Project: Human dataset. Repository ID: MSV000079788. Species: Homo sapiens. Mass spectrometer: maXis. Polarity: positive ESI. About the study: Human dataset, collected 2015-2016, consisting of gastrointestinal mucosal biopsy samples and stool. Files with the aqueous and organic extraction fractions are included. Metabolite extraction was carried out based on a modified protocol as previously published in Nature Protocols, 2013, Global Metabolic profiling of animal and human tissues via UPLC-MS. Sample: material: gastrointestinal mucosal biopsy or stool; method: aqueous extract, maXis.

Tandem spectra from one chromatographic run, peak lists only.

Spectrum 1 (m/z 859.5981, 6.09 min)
707.3459 20
606.2964 22
454.2281 22
408.1054 19
357.1722 19
292.0775 24
267.1460 21
251.1479 26
237.1370 19
230.1150 34
226.1185 38
216.0950 27
201.1232 19
187.1494 21
181.0981 18
173.0916 22
171.1124 21
169.1332 24
166.0874 43
159.0950 36
159.0727 22
136.0757 88
129.1016 76
120.0801 100
110.0955 19
110.0705 41
104.0510 19
102.0534 29

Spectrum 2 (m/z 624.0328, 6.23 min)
624.0306 2
622.0292 100
558.0156 5
541.0092 1
540.0058 12
478.9897 1
477.9884 4
475.9914 3
457.9820 1
455.9860 3
415.9695 2
413.9752 2
393.9697 4
351.9598 2
331.9525 3
289.9436 1

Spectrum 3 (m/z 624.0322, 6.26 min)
624.0336 3
622.0293 100
558.0157 5
541.0065 2
540.0057 14
477.9887 6
475.9922 3
457.9808 1
455.9862 3
415.9721 2
413.9763 2
393.9700 3
351.9592 1
331.9514 2
289.9436 1

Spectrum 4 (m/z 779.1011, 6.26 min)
556.9599 22
530.2722 23
501.2974 19
316.1414 23
302.1003 19
294.1424 28
250.1167 21
231.1485 24
226.1569 20
217.1311 27
215.1423 21
213.0902 28
212.1004 19
187.1066 23
183.1111 22
173.0908 27
169.1349 22
169.0965 25
159.0896 41
148.0624 20
136.0758 69
130.0644 33
129.1020 100
127.0517 19
120.0818 77
110.0716 27
102.0559 25
84.0827 20

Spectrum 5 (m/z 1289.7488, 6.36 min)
880.9549 21
880.4633 25
844.9515 34
781.7586 22
744.0422 21
742.3839 21
730.8881 34
598.3634 24
493.2810 22
374.2439 22
357.1784 35
339.2008 23
329.1416 21
301.1484 21
261.1591 27
244.0921 25
243.1314 22
233.1646 28
231.1709 37
228.1684 33
226.1166 25
215.1027 21
202.0823 22
187.0735 22
183.1501 24
130.0630 21
129.1018 76
120.0804 100

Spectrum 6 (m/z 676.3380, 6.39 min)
542.2277 21
532.2829 25
431.2021 16
413.1909 15
364.1489 25
344.1649 43
316.1672 20
276.1412 15
276.1346 15
259.0963 15
257.1410 15
245.0938 100
242.1855 25
233.1627 14
218.1467 16
217.0829 55
205.0953 64
203.1210 22
200.1057 15
195.1111 28
189.0840 17
188.0715 59
177.1040 19
159.0911 39
129.1020 63
120.0808 33
110.0714 26
104.0526 59

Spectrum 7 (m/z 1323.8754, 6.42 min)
845.4303 23
787.4424 27
598.3467 25
577.1581 26
489.2794 23
457.2263 23
390.1974 24
356.2271 70
347.1046 29
342.2034 25
326.1343 33
261.1594 26
244.0922 66
243.1320 32
234.1669 25
233.1652 56
231.1703 35
228.1699 67
215.1378 34
215.1022 38
211.1065 27
202.0808 26
187.1077 49
184.0736 31
173.0893 24
129.1016 100
120.0817 72
115.0503 23

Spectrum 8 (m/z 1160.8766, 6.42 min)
737.3913 10
716.8802 11
711.3571 12
683.3978 12
390.1992 12
357.1734 23
356.2262 19
338.2178 10
314.1682 12
261.1589 16
244.1252 10
244.0896 19
243.1332 19
233.1658 16
231.1696 16
229.1728 11
228.1696 38
216.1357 15
215.1373 11
215.1034 15
191.1186 12
187.1093 23
169.0964 14
159.0918 15
136.0749 14
130.1070 14
129.1018 100
120.0798 37

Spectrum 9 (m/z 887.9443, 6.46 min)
724.3988 20
659.3393 17
456.2544 17
357.1750 19
343.1904 16
331.1718 17
270.1066 18
261.1559 16
245.1275 17
240.1316 19
226.0837 16
215.0516 24
213.0873 20
203.0991 18
201.1162 16
201.0835 23
200.1383 16
187.1429 26
185.0944 20
183.1101 22
166.0574 19
159.0906 27
156.0817 18
136.0751 55
130.1046 18
129.1013 100
120.0815 47
110.0707 24

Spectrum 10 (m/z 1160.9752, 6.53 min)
731.3904 12
730.8867 12
598.3538 15
577.1569 13
469.3094 11
462.1299 13
457.2310 15
398.2401 13
390.2010 24
356.2290 25
344.1432 13
330.1290 16
326.1338 15
301.1546 12
261.1593 24
244.0916 21
243.1344 33
233.1656 30
231.1691 20
228.1704 45
215.1378 19
215.1014 24
201.1238 11
187.1077 40
173.0930 11
159.0918 13
129.1015 100
120.0809 49

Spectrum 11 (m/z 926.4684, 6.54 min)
561.2983 22
451.2584 18
438.2223 17
358.2079 19
344.1446 25
328.1947 22
300.1495 20
298.1412 19
288.1154 18
270.1083 22
266.1503 20
260.1646 18
235.1450 18
226.1206 17
223.1079 25
219.1289 19
217.0815 22
213.0857 20
211.1444 20
199.1052 19
195.1127 26
183.1125 22
159.0924 25
136.0753 57
129.1024 100
120.0801 79
110.0723 19
104.0545 31

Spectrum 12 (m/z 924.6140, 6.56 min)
866.7471 27
823.4044 31
654.3724 29
300.1152 27
299.1711 25
298.1412 30
286.1902 26
254.1503 25
253.0915 33
247.1093 26
229.1162 26
214.1198 27
211.1417 25
208.1044 24
201.1227 59
197.1268 28
187.1105 48
185.0895 26
183.1472 46
169.0961 31
165.0977 25
156.1034 24
155.0819 27
136.0755 81
130.1049 25
129.1016 100
120.0809 96
110.0716 45

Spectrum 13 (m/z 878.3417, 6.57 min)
726.3568 14
703.4030 13
468.2262 20
395.1840 13
371.1581 13
285.1513 15
267.1163 13
229.1146 30
227.1003 18
226.1192 18
213.0880 19
201.1223 16
187.1216 14
187.0747 14
185.0957 15
183.1481 38
173.1305 15
173.0942 14
171.1092 15
169.0943 20
159.0904 25
141.1030 24
136.0758 57
129.1025 100
121.0845 18
120.0799 49
110.0718 41
104.0538 16

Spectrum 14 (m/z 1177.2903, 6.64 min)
1048.0898 17
1047.6088 17
1047.0917 22
912.4799 19
824.0074 20
716.9407 16
716.4427 20
656.5905 36
649.5879 20
630.9301 18
285.1297 29
284.1225 66
249.1221 21
231.0994 16
226.1189 16
219.1115 21
216.0984 25
201.1242 21
191.1212 27
186.1227 18
185.1292 18
183.1488 16
169.0962 17
143.0801 18
136.0744 59
129.1023 86
120.0804 100
110.0713 46

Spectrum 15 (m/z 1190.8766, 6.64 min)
912.8041 28
912.4837 25
685.3606 28
684.8715 45
657.0923 36
656.8461 38
656.5894 54
656.3434 31
649.5859 32
625.0787 25
531.2947 25
510.2341 27
397.2110 26
284.1218 56
231.0977 35
226.1189 31
201.1257 30
200.1398 26
191.1205 26
189.1231 42
185.1286 26
173.1280 28
136.0757 66
132.1033 27
129.1018 100
120.0803 98
110.0714 43
103.0534 33

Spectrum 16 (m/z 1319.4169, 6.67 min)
950.5054 21
804.4032 23
731.1453 29
730.8964 27
685.3684 21
685.1093 24
684.6077 28
631.8208 35
397.2041 26
384.1860 22
324.6863 23
302.2095 20
284.1228 60
266.1614 27
252.1708 23
240.0986 20
231.0978 23
226.1169 25
219.1135 32
212.1020 21
189.1221 41
183.1499 22
169.0971 27
152.0527 24
141.1006 28
136.0756 89
129.1027 62
120.0791 100

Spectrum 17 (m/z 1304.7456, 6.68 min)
912.4940 30
730.8856 18
713.3969 17
712.8864 17
685.1058 19
684.8593 21
656.8456 21
656.5841 21
347.1732 23
307.1758 17
284.1223 67
249.1589 21
240.0983 18
228.1317 17
226.1511 20
226.1186 20
219.1074 21
216.0984 20
211.1419 17
200.1004 17
189.1223 51
173.1277 20
169.0960 26
143.1163 18
136.0752 36
129.1018 61
120.0805 100
110.0723 34

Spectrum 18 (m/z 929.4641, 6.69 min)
813.1078 22
812.7759 18
812.4368 20
500.2426 19
399.1734 20
312.1550 27
300.1585 18
270.1433 17
256.1302 18
213.0902 28
212.1069 17
201.1260 19
200.1399 17
197.1289 22
187.1087 17
186.0888 21
185.1311 17
185.0946 18
183.1489 38
171.1129 18
169.1331 17
167.0844 27
159.0927 77
136.0773 97
130.0664 28
129.1042 100
120.0821 42
110.0721 57

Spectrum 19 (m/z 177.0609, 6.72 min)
167.0395 2
166.9804 1
159.0848 2
152.1493 2
150.0314 11
149.9408 2
149.0289 100
142.0940 3
135.9319 3
131.0728 2
130.9272 2
126.9703 3
122.0345 4
121.0333 38
118.9240 3
116.9745 2
113.9819 3
112.9802 2
104.0064 2
96.9673 4
94.9016 3
93.0388 5
92.9155 2
66.9383 3
61.9445 3
48.9917 2

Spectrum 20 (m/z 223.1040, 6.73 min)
150.0323 13
149.0291 100
122.0365 1
121.0332 11

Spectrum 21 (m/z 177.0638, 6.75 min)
174.9121 1
151.0395 1
150.9818 1
150.0334 11
149.0608 2
149.0304 100
138.9620 1
135.9532 1
123.0538 1
122.8973 1
122.0396 4
121.0344 33
121.0072 1
120.0601 1
112.9692 1
111.0481 1
103.0593 1
94.9030 1
93.0392 4

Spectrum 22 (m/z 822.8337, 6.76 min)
788.9136 12
617.8215 11
617.3209 16
454.2494 11
380.2109 12
314.1505 12
277.1333 14
275.1406 12
267.1237 13
266.1396 11
259.1082 10
249.1356 17
232.1227 17
226.1311 11
217.1456 19
216.1082 14
213.0983 17
207.1231 22
187.1539 20
169.1440 11
159.0979 13
155.0927 10
129.1089 87
121.0900 12
120.0872 100
116.0766 51
110.0775 86
102.0603 18

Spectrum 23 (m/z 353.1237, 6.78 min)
269.0391 15
251.0287 19
243.0973 11
225.0470 15
224.0796 13
223.0479 33
222.9984 13
214.0882 10
209.0344 31
204.0231 41
200.0243 12
196.0172 12
195.1215 11
195.0164 100
189.0285 11
186.0122 42
177.0605 13
177.0085 18
175.9635 10
168.0012 38
159.0205 12
150.0217 15
149.0265 41
130.0127 21
121.0129 13
105.0377 13
102.9975 23
93.9926 38

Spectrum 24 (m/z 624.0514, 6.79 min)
624.0508 3
622.0471 100
558.0311 4
541.0208 2
540.0204 15
478.0016 5
476.0042 3
455.9991 2
415.9840 2
413.9862 3
393.9806 3
351.9695 1
331.9622 1
289.9496 2

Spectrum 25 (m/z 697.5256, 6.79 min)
436.2781 11
277.1243 11
240.1411 11
237.1415 22
232.1155 13
228.1409 15
226.1211 13
217.1426 11
217.0873 19
216.1028 18
213.0898 17
187.1484 13
185.0975 14
183.1169 12
169.1371 19
166.0647 17
159.0932 19
155.0851 15
149.0262 15
136.0801 27
130.0692 13
129.1057 65
121.0894 21
120.0845 100
116.0735 20
110.0745 61
103.0564 11
102.0573 19

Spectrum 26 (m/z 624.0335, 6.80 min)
624.0359 3
622.0319 100
558.0184 4
541.0089 2
540.0080 14
477.9901 4
475.9948 3
455.9885 3
415.9725 2
413.9769 2
393.9713 3
351.9601 2
331.9531 2
289.9430 1

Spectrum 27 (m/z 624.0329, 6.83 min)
624.0339 3
622.0295 100
558.0149 5
541.0055 2
540.0054 13
477.9878 5
475.9933 3
457.9820 1
455.9862 3
415.9702 2
413.9766 3
393.9694 4
351.9583 2
331.9536 2
329.9581 1
311.9464 1

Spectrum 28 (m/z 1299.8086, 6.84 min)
913.1511 32
912.8082 53
912.4628 44
875.7859 31
818.4267 29
804.7444 32
702.8726 32
688.6686 35
685.1132 37
684.8618 43
649.5861 32
649.3458 33
631.8271 31
397.2115 69
369.2120 35
284.1235 48
258.1076 35
249.1564 39
249.1246 29
226.1498 32
191.1164 40
189.1246 47
168.0684 35
143.1191 80
136.0756 100
129.1034 69
120.0813 97
110.0722 29

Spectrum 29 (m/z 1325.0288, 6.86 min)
974.5212 49
912.8201 32
899.1504 25
798.3950 26
767.3956 36
730.8810 25
684.8765 25
657.1008 43
628.9351 26
603.2998 33
405.2057 26
397.2024 42
369.2145 43
325.1814 29
284.1220 62
189.1229 51
185.1602 37
185.1259 53
183.1479 27
166.0599 25
143.1159 35
138.0545 41
136.0750 73
129.1007 70
120.0805 100
112.0754 26
111.0739 32
110.0708 60

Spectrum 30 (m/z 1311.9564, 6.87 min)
1269.7095 17
974.8302 18
913.1640 22
912.8427 17
912.4851 24
851.4503 17
780.7177 16
730.8948 31
730.6327 23
713.1241 19
685.1035 17
684.8654 26
656.8364 31
632.0807 21
585.0590 19
363.1605 20
284.1263 41
245.0803 18
226.1541 23
189.1210 31
185.1278 17
136.0752 94
132.1043 17
129.1022 100
120.0792 57
119.0520 31
110.0719 27
103.0555 24

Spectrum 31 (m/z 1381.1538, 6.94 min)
1281.5518 26
1160.5463 29
912.8059 25
731.3768 35
713.1294 29
649.8397 30
649.5901 27
631.8224 26
542.2241 24
387.1613 25
285.1229 24
284.1227 91
246.1402 59
244.0931 31
240.0972 27
226.0807 29
200.1007 30
191.1186 34
183.1127 30
168.0681 25
157.1357 26
147.0770 28
143.1181 48
138.0538 24
136.0763 37
132.1010 31
129.1024 32
120.0794 100

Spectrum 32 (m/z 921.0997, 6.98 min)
744.4386 19
739.4518 22
588.2804 19
504.2401 21
468.2462 21
358.6635 19
251.1478 20
250.1232 20
244.1407 21
240.1001 19
231.0932 24
217.1385 24
215.1389 29
212.0991 29
211.1070 20
200.1371 19
185.1633 19
173.1250 19
172.1128 25
171.1117 45
169.0963 26
160.0952 32
159.0916 21
155.1137 19
136.0752 51
129.1021 100
120.0794 84
110.0719 28

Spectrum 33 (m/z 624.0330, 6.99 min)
624.0322 2
622.0297 100
558.0156 4
541.0085 2
540.0054 11
477.9888 4
475.9930 3
455.9874 3
415.9721 2
413.9766 2
393.9686 3
351.9602 1
331.9528 2
289.9430 1
269.9368 1

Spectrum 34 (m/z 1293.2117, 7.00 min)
571.2735 22
553.2607 16
470.2237 41
377.1800 15
375.1359 14
369.2078 14
358.1409 22
357.1729 44
357.1384 82
343.1597 22
339.1326 14
326.1378 15
319.1988 16
284.1233 15
246.1066 34
245.0919 19
244.0929 100
242.1489 18
229.0829 22
228.1339 19
227.0667 16
226.0797 18
218.1474 23
215.1400 17
172.0726 15
136.0752 29
129.1019 27
120.0800 46

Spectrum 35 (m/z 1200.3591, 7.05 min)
780.7171 34
673.3859 35
528.2291 44
486.2334 44
470.2295 41
425.1582 28
372.1279 32
360.1598 33
357.1761 52
357.1383 52
348.1814 33
343.1594 54
246.1064 53
244.0925 90
238.0845 33
235.1078 34
231.0922 28
229.0800 78
226.1575 29
226.1187 33
226.0847 29
216.0973 57
199.1071 37
187.1412 40
184.0727 39
129.1015 100
120.0796 71
110.0710 31

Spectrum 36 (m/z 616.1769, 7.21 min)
616.1748 100
614.1809 7
614.0181 4
601.1695 2
568.7970 2
559.1700 4
558.1654 15
557.1631 54
555.1716 7
549.3161 3
544.1662 2
542.1370 2
541.7622 2
540.0701 2
498.1511 8
476.7902 2
455.9755 2
450.9048 2
433.3879 2
419.9086 2
402.0576 2
314.9743 2
294.8348 2
289.9437 2
269.1875 2
231.0234 2
186.0178 2
133.0733 2

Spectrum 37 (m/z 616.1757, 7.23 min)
616.1763 100
614.4847 1
614.1803 6
560.1697 1
559.1667 2
558.1661 14
557.1632 38
556.1758 2
555.2554 1
555.1664 2
544.1494 1
543.1495 2
528.1320 1
516.8127 1
507.8904 1
500.1571 1
499.1475 2
498.1490 4
497.1642 1
497.1294 1
486.9571 1
479.5069 1
477.9759 1
443.0877 1
374.2218 1
221.1399 1
188.9983 1
159.0986 1

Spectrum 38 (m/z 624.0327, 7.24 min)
624.0320 3
622.0291 100
558.0144 4
541.0046 2
540.0054 13
478.9916 1
477.9891 5
475.9913 4
457.9807 1
455.9874 3
415.9729 2
413.9743 2
393.9688 3
353.9532 1
351.9595 1
331.9528 2
289.9419 1
269.9366 1

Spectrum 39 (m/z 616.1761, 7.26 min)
616.1760 100
614.1788 8
598.1672 1
560.1719 1
559.1678 3
558.1653 16
557.2812 1
557.1629 43
556.1691 2
555.1665 3
544.1467 1
543.1448 1
499.1516 1
498.1513 4

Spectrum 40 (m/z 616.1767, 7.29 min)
616.1769 100
614.1800 6
559.1687 3
558.1663 14
557.1634 41
556.1683 1
555.1675 3
543.1465 1
499.1528 1
498.1486 2

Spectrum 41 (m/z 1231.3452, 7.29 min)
1231.3474 28
1229.3485 5
655.3461 3
618.1805 5
617.1762 21
616.1708 55
615.2750 4
615.1676 100
614.8840 3
614.1785 5
613.1675 6
597.1608 5
572.1821 12
571.1788 26
569.1700 3
561.1596 4
560.1529 6
555.1487 4
498.1497 10
229.1199 4
228.1291 3
204.0837 4
189.1214 3
185.1242 3
173.1274 3
136.0741 3
129.1036 7
120.0823 6

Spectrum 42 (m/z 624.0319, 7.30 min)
624.0330 2
622.0297 100
558.0157 4
541.0073 2
540.0048 13
477.9874 6
475.9936 3
457.9807 2
455.9856 3
415.9706 2
413.9766 3
393.9704 3
351.9597 1
331.9528 2
311.9464 1
290.9249 1
289.9437 1
125.9908 1

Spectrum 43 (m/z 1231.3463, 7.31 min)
1231.3464 33
1229.3489 7
981.3805 3
727.4258 3
618.1804 5
617.1751 15
616.1712 49
615.1686 100
614.1756 6
613.1749 11
597.1661 5
573.1919 4
572.1829 17
571.1747 26
560.1467 6
556.1538 3
555.1490 4
543.1450 3
542.1368 6
535.1585 3
499.1507 4
498.1482 7
440.2412 3
276.1398 3
173.1316 4
136.0751 4
129.1002 5
120.0804 6

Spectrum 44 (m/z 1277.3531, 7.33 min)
1266.6514 5
1234.3633 4
1233.3501 18
1232.3507 45
1231.3506 43
1230.3580 6
618.1822 5
617.1750 16
616.1744 60
615.1675 100
613.1765 10
598.1527 4
597.1517 6
572.1782 11
571.1777 34
560.1526 7
553.2788 4
525.1794 5
498.1476 8
351.2072 5
280.1627 4
242.1500 6
215.1362 6
183.1498 5
136.0733 5
129.1042 5
120.0823 5
110.0691 7

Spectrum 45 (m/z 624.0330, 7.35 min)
624.0326 3
622.0293 100
558.0154 4
541.0070 2
540.0063 14
477.9896 6
475.9908 4
455.9858 3
415.9722 2
413.9778 2
395.9676 1
393.9692 4
351.9602 2
331.9525 2

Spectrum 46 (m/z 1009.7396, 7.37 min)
907.4879 23
795.4052 27
794.4017 52
631.3391 21
525.2663 23
478.1910 19
454.2295 20
429.1815 22
428.2139 21
407.1562 23
355.2328 19
326.1708 62
315.1288 60
314.1158 38
284.1972 34
249.1221 18
244.0936 38
242.1500 22
221.1257 23
217.0635 20
211.1436 30
204.1330 35
201.0688 19
185.1285 19
183.1485 54
136.0751 96
129.1024 51
120.0806 100

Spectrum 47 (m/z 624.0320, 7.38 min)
624.0344 3
622.0296 100
558.0156 5
541.0068 2
540.0053 14
477.9864 6
475.9938 3
455.9854 2
415.9733 2
413.9773 2
393.9702 4
351.9591 2
331.9521 3
290.9256 1
289.9421 1

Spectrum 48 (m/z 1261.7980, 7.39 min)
1092.6066 24
1091.6094 44
1021.5726 25
1020.5659 52
908.4866 34
907.4879 61
795.4009 27
794.4038 78
741.3205 46
631.3405 58
616.1744 31
525.2655 45
454.2290 58
429.1793 26
326.1707 100
317.2157 28
315.1277 55
314.1162 63
313.1870 25
284.1975 30
244.0916 25
242.1488 25
211.1436 24
204.1332 71
183.1495 28
136.0755 38
129.1019 31
120.0808 40

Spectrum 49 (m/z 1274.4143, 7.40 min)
1232.3523 31
1231.3475 72
1092.6117 27
1091.6071 38
1021.5750 24
1020.5749 24
907.4828 43
795.4041 53
794.4015 48
741.3235 31
631.3371 26
617.1768 42
616.1748 100
615.1699 93
571.1768 26
525.2708 26
454.2320 38
388.2553 24
355.2283 33
326.1701 65
315.1289 31
314.1162 33
211.1429 24
204.1335 65
183.1484 28
136.0753 29
129.1025 51
120.0809 39

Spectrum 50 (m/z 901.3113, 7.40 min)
822.4119 8
740.8842 9
618.1807 8
617.1790 38
616.1767 100
615.1782 6
614.1793 8
557.1642 8
457.2235 7
340.1459 7
298.1379 6
284.1230 10
270.1583 7
266.1279 8
258.1091 11
197.1258 8
187.0702 9
185.0877 8
173.1314 7
159.0932 12
143.1157 9
136.0748 16
132.0809 7
130.0639 7
129.1014 36
120.0798 18
110.0713 12
103.0522 7

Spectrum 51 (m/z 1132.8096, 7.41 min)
1091.6099 53
1021.5788 42
1020.5739 45
907.4901 55
794.4011 70
617.1774 48
616.1755 96
525.2678 32
454.2991 39
454.2296 62
429.1849 40
407.1512 65
326.1717 52
317.2175 40
315.1300 100
314.1178 66
244.0924 37
242.1483 41
211.1434 34
205.1375 40
204.1331 62
183.1497 35
171.1095 43
136.0754 74
129.1009 58
120.0803 82
114.0536 42
110.0690 56
